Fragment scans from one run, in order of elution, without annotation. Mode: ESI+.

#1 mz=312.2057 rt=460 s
147.0633|0.66, 158.0663|0.61, 165.0941|0.62, 188.0650|0.52, 234.0623|0.61, 240.1527|0.67, 275.1571|0.52, 293.2061|0.65, 296.3264|1.00, 304.1053|0.56

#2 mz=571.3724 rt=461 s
301.0961|0.13, 313.0959|0.42, 411.2048|0.26, 423.2041|0.14, 465.2525|0.14, 535.3359|0.15, 553.3425|1.00, 554.3477|0.26, 569.3332|0.78, 569.4535|0.18

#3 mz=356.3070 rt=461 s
55.0686|0.60, 137.9745|0.56, 160.0687|0.56, 228.0081|0.56, 279.9135|0.60, 309.1396|0.56, 313.1509|1.00, 338.3444|0.58, 354.1848|0.59, 354.2782|0.98

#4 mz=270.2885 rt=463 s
120.0443|0.82, 130.0680|0.87, 135.0825|1.00, 147.0826|0.78, 157.0610|0.88, 158.9655|0.76, 173.1376|0.78, 195.0758|0.84, 236.1305|0.75, 239.9677|0.76

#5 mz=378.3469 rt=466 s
136.9340|0.32, 168.8500|0.36, 209.0476|0.36, 259.1908|0.38, 281.0861|0.36, 293.1768|1.00, 311.1960|0.48, 339.2039|0.34, 361.1601|0.34, 367.0068|0.39

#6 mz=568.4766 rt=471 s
313.0987|0.81, 339.1132|0.56, 411.2054|0.50, 425.2252|0.53, 437.2233|0.48, 535.3311|0.53, 536.3315|0.61, 551.3252|0.72, 553.3427|1.00, 554.3444|0.61

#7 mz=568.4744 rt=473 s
196.0743|0.34, 313.0978|0.88, 314.1066|0.40, 411.2049|0.52, 423.2056|0.28, 427.1979|0.33, 451.2387|0.26, 465.2513|0.35, 535.3325|0.77, 553.3420|1.00

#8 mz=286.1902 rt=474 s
102.0913|0.33, 157.1594|0.33, 159.0507|0.34, 175.0618|1.00, 215.1133|0.59, 236.1243|0.32, 242.1267|0.35, 247.9005|0.31, 256.1440|0.34, 277.1671|0.59

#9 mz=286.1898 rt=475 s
151.0492|0.36, 175.0578|1.00, 180.0725|0.36, 201.1608|0.37, 225.2254|0.37, 249.1457|0.38, 265.1575|0.43, 277.1723|0.53, 284.2980|0.49, 284.3299|0.40

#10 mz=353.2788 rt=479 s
136.1204|0.51, 160.1340|0.59, 168.9221|0.50, 172.0815|0.51, 247.9538|0.50, 263.0973|0.67, 290.8361|0.70, 329.2054|0.63, 338.3424|1.00, 351.1259|0.57

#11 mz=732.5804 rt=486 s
123.1198|0.11, 137.1295|0.13, 184.0721|0.23, 313.2766|0.13, 441.3041|0.10, 494.3298|0.10, 591.5315|1.00, 592.5339|0.54, 593.5396|0.16, 729.4508|0.13

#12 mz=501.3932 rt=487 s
166.0871|0.63, 177.1104|0.48, 211.0948|0.51, 226.9541|1.00, 325.1169|0.51, 330.2057|0.48, 461.1932|0.57, 469.2904|0.57, 498.3857|0.45

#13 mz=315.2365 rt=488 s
133.0528|0.60, 139.1476|0.61, 155.0959|0.61, 161.1274|0.58, 175.0652|0.93, 221.1561|0.67, 266.9319|0.72, 277.2100|0.58, 296.3094|0.64, 313.2097|1.00

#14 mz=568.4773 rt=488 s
298.3103|0.78, 313.0951|0.54, 411.2052|1.00, 412.2166|0.35, 427.1992|0.33, 451.2303|0.24, 465.2474|0.26, 535.3350|0.33, 553.3434|0.83, 554.3411|0.33

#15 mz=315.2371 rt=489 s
53.9492|0.28, 123.1135|0.19, 127.1506|0.22, 155.1481|0.20, 171.9277|0.22, 175.0681|0.32, 176.0652|0.35, 230.1279|0.20, 258.1031|0.21, 313.2066|1.00

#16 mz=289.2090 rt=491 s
157.0473|0.10, 158.1989|0.12, 173.0615|0.10, 175.0601|0.17, 188.0665|0.13, 245.1424|0.11, 273.2140|0.17, 278.1840|0.10, 287.1858|1.00, 287.6889|0.31

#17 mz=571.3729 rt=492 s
300.0848|0.32, 313.0978|0.69, 411.2071|0.46, 412.2085|0.30, 535.3289|0.37, 537.3482|0.61, 553.3419|0.70, 554.3467|0.63, 555.3583|1.00, 568.4578|0.28

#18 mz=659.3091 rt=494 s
259.1681|0.60, 267.1215|1.00, 323.1840|0.90, 415.1682|0.76, 433.1902|0.94, 489.2459|0.77, 490.2512|0.41, 527.3008|0.43, 545.3140|0.47, 546.3214|0.41

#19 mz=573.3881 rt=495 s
298.3120|0.25, 314.1047|0.22, 411.2041|0.25, 535.3297|0.30, 537.3445|0.33, 553.3433|0.32, 554.3513|0.35, 555.3588|0.86, 556.3602|0.32, 571.3508|1.00

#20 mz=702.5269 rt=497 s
173.0791|0.19, 184.0741|0.24, 341.9063|0.12, 498.8974|0.12, 553.2535|0.25, 561.4110|0.13, 562.4877|0.21, 659.2850|1.00, 660.2878|0.45, 661.2909|0.14

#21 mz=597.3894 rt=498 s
240.0785|0.22, 298.3122|0.35, 313.0984|0.39, 423.2068|0.25, 437.2220|0.37, 456.2281|0.29, 465.8837|0.25, 561.3456|0.35, 579.3585|0.48, 595.3789|1.00

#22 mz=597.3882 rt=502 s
313.0986|0.48, 339.1097|0.42, 367.1404|0.39, 411.2059|0.46, 447.2430|0.34, 563.3608|0.35, 579.3526|0.74, 580.3583|0.55, 581.3677|0.61, 595.3718|1.00

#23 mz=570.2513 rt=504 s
266.1513|0.15, 313.0984|0.22, 411.2029|0.32, 413.2181|0.15, 535.3337|0.17, 537.3452|1.00, 538.3463|0.54, 553.3460|0.26, 555.3574|0.61, 556.3607|0.18

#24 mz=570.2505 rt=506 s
313.0981|0.38, 327.1115|0.37, 341.1284|0.31, 411.2073|0.72, 535.3315|0.37, 537.3464|0.90, 538.3517|0.59, 553.3421|0.51, 555.3514|1.00, 556.3617|0.41

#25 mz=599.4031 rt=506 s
294.1801|0.16, 313.0960|0.32, 340.1230|0.15, 411.1950|0.18, 437.2203|0.21, 563.3617|0.26, 579.3561|0.37, 581.3698|0.42, 596.3840|0.17, 597.3685|1.00

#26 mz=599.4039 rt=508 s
301.0955|0.07, 437.2178|0.09, 440.2395|0.07, 563.3648|0.11, 564.3729|0.08, 579.3547|0.19, 581.3735|0.29, 582.3762|0.08, 596.3833|0.07, 597.3676|1.00

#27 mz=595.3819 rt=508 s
313.0978|0.31, 322.0688|0.40, 339.1075|0.22, 355.1401|0.19, 411.2012|0.25, 425.2149|0.20, 491.2654|0.22, 563.3567|0.29, 579.3578|0.21, 595.3772|1.00

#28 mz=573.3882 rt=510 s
268.1677|0.20, 300.0878|0.19, 314.1031|0.22, 327.1111|0.28, 535.3312|0.19, 537.3453|0.58, 538.3450|0.17, 555.3555|1.00, 556.3594|0.55, 571.3593|0.24

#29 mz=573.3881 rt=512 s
300.0899|0.13, 301.0986|0.14, 313.0952|0.17, 327.1161|0.12, 341.1244|0.24, 537.3401|0.34, 538.3539|0.12, 555.3561|1.00, 556.3596|0.33, 571.3452|0.12

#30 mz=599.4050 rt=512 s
313.0953|0.50, 314.0974|0.25, 329.0917|0.23, 395.1757|0.30, 438.2314|0.26, 439.2418|0.40, 563.3650|0.56, 581.3716|0.69, 582.3805|0.36, 597.3620|1.00

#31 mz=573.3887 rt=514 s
301.0920|0.19, 313.0999|0.32, 327.1146|0.20, 411.2144|0.16, 427.2380|0.21, 537.3480|0.52, 538.3466|0.26, 555.3558|1.00, 556.3575|0.50, 557.3654|0.15

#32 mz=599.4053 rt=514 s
300.0880|0.44, 301.0937|0.65, 313.0971|0.81, 563.3624|0.68, 564.3629|0.42, 579.3502|0.58, 581.3719|0.57, 582.3799|0.70, 596.3890|0.50, 597.3655|1.00

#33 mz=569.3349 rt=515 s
183.0780|0.17, 313.0959|0.22, 327.1087|0.22, 355.1406|0.23, 411.2042|0.32, 429.2198|0.30, 537.3504|0.84, 553.3513|0.20, 555.3575|1.00, 556.3690|0.18

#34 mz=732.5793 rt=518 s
96.0929|0.09, 184.0744|0.29, 270.9800|0.09, 282.2830|0.12, 494.3323|0.11, 591.5328|1.00, 592.5367|0.60, 593.5381|0.18, 729.4133|0.09, 730.5403|0.14

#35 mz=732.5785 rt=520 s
95.0853|0.10, 184.0726|0.31, 239.2316|0.14, 282.2800|0.10, 589.5153|0.12, 591.5354|1.00, 592.5367|0.57, 593.5417|0.34, 729.5179|0.10, 730.5378|0.38

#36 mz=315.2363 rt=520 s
102.1275|0.49, 148.9901|0.53, 175.0659|1.00, 176.0795|0.45, 189.0785|0.43, 203.0929|0.50, 215.0886|0.44, 241.0229|0.47, 301.0884|0.46, 313.2845|0.46

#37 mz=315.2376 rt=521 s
109.1011|0.62, 146.0623|0.61, 147.9089|0.55, 187.0322|0.62, 190.8857|0.59, 227.1645|0.55, 268.2047|0.58, 295.1898|0.92, 313.0943|0.62, 313.2092|1.00

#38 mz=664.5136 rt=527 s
140.1636|0.07, 477.4989|0.06, 523.4720|1.00, 523.5569|0.07, 524.4747|0.35, 573.3873|0.09, 595.3459|0.09, 617.3244|0.06, 636.4622|0.07, 662.4391|0.09

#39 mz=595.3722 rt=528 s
298.3060|0.34, 313.0992|0.23, 322.0707|1.00, 329.0834|0.30, 339.0757|0.78, 340.0833|0.24, 551.4344|0.24, 563.3656|0.27, 579.3517|0.27, 581.3738|0.47

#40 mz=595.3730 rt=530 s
300.0899|0.22, 313.0942|0.23, 322.0724|0.90, 323.0754|0.39, 324.0757|0.31, 337.0977|0.24, 395.1756|0.24, 561.3401|0.42, 563.3600|0.29, 581.3713|1.00

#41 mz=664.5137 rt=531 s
95.0860|0.03, 211.2054|0.03, 254.2449|0.04, 282.2784|0.03, 313.2787|0.02, 523.4728|1.00, 524.4760|0.42, 525.4775|0.07

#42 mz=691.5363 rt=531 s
248.2425|0.06, 280.2612|0.10, 286.2470|0.06, 306.2326|0.06, 549.4874|1.00, 550.4892|0.21, 551.4937|0.14, 688.4689|0.06, 688.5025|0.06, 689.4771|0.07

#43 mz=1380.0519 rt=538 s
285.2515|0.09, 379.7554|0.07, 423.2786|0.08, 549.4859|1.00, 550.4922|0.48, 551.4967|0.13, 690.5082|0.20, 692.5006|0.09, 712.4805|0.16, 734.5249|0.08

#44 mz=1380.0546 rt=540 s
280.2632|0.07, 281.2600|0.05, 283.2857|0.05, 549.4853|1.00, 549.5947|0.05, 550.4923|0.38, 551.4995|0.16, 686.4612|0.05, 690.5099|0.16, 713.4845|0.08

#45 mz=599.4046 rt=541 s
313.0975|0.52, 317.0883|0.25, 327.1178|0.25, 339.1069|0.22, 439.2334|0.22, 563.3658|0.51, 564.3614|0.39, 565.3825|0.23, 581.3749|1.00, 582.3749|0.33

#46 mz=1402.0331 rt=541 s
164.0083|0.26, 550.4748|0.14, 571.4636|0.11, 669.4445|0.26, 670.4492|0.15, 712.4885|1.00, 712.5833|0.13, 713.4896|0.43, 714.4936|0.13, 734.4719|0.14

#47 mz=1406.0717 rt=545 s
549.4854|0.71, 550.4939|0.38, 575.5035|1.00, 576.5017|0.48, 670.4496|0.17, 712.4868|0.84, 713.4899|0.49, 715.5052|0.20, 716.5338|0.18, 1402.9963|0.18

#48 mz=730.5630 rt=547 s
128.1173|0.15, 145.8715|0.15, 184.0721|1.00, 313.2720|0.15, 413.2084|0.30, 415.2085|0.16, 591.5338|0.73, 592.5400|0.65, 727.4501|0.73, 728.4813|0.34

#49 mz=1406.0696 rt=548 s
549.4866|1.00, 550.4930|0.39, 575.5023|0.72, 576.5076|0.24, 577.5125|0.13, 690.5104|0.13, 691.5079|0.10, 712.4846|0.16, 716.5181|0.13, 717.5215|0.13

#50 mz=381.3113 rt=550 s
117.0745|0.90, 136.9339|1.00, 156.9889|0.93, 163.1978|0.74, 188.9804|0.78, 293.1826|0.83, 338.3478|0.81, 364.7319|0.81, 365.1652|0.84, 378.9922|0.81

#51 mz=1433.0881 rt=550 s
164.0091|0.15, 575.5036|1.00, 576.5051|0.38, 577.5107|0.25, 712.4897|0.17, 716.5172|0.18, 718.5317|0.10, 734.4603|0.11, 738.5027|0.14, 739.5074|0.22

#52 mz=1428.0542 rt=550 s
575.5033|1.00, 576.5119|0.56, 577.5200|0.12, 712.4845|0.23, 713.4937|0.22, 716.5261|0.20, 734.4770|0.26, 735.4717|0.12, 738.5027|0.42, 739.5073|0.25

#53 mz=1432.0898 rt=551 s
549.4843|0.11, 575.5019|1.00, 576.5048|0.71, 577.5114|0.11, 712.4886|0.26, 716.5192|0.20, 717.5242|0.12, 734.4697|0.10, 738.5030|0.14, 739.4979|0.19

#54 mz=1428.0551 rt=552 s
549.4822|0.13, 575.5024|1.00, 576.5041|0.64, 577.5128|0.17, 712.4903|0.51, 713.4945|0.17, 716.5193|0.16, 717.5277|0.18, 734.4687|0.21, 738.5068|0.27

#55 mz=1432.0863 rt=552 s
549.4839|0.09, 575.5020|1.00, 576.5090|0.41, 577.5034|0.11, 712.4816|0.15, 716.5175|0.20, 717.5273|0.10, 738.5063|0.08, 739.5020|0.10, 1430.0076|0.08

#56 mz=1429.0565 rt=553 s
575.5022|1.00, 576.5049|0.47, 577.5045|0.08, 712.4878|0.24, 713.4893|0.09, 716.5214|0.44, 717.5215|0.12, 735.4675|0.09, 738.5052|0.25, 739.5086|0.15

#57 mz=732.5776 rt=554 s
184.0735|0.70, 239.2327|0.13, 415.2214|0.14, 575.5026|0.14, 591.5306|1.00, 592.5350|0.46, 593.5439|0.14, 691.4122|0.16, 728.4631|0.14, 730.5399|0.45

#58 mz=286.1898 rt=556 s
72.9909|0.55, 99.9219|0.47, 157.8387|0.46, 175.0626|0.95, 176.0691|0.53, 186.0568|0.43, 188.0705|1.00, 200.0715|0.39, 217.1157|0.48, 236.1796|0.39

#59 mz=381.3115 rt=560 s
141.1618|0.46, 228.9765|0.44, 246.8588|0.42, 325.3258|0.42, 326.1589|0.41, 334.1518|0.48, 340.0880|0.48, 363.3044|0.42, 379.1494|0.53, 379.2048|1.00

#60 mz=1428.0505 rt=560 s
575.5030|1.00, 576.5055|0.43, 577.5107|0.11, 577.7454|0.04, 712.4841|0.10, 713.4874|0.06, 716.5176|0.15, 717.5233|0.07, 738.5036|0.06, 739.5021|0.07

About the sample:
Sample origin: Pseudomonas
Acquired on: maXis
Preparation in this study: Bacterial cultures extracted with ethyl acetate or methanol; LC-MS on a maXis qTOF.
Extract: ethyl acetate
Data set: Pseudomonas Isolates HumanLung CF
Repository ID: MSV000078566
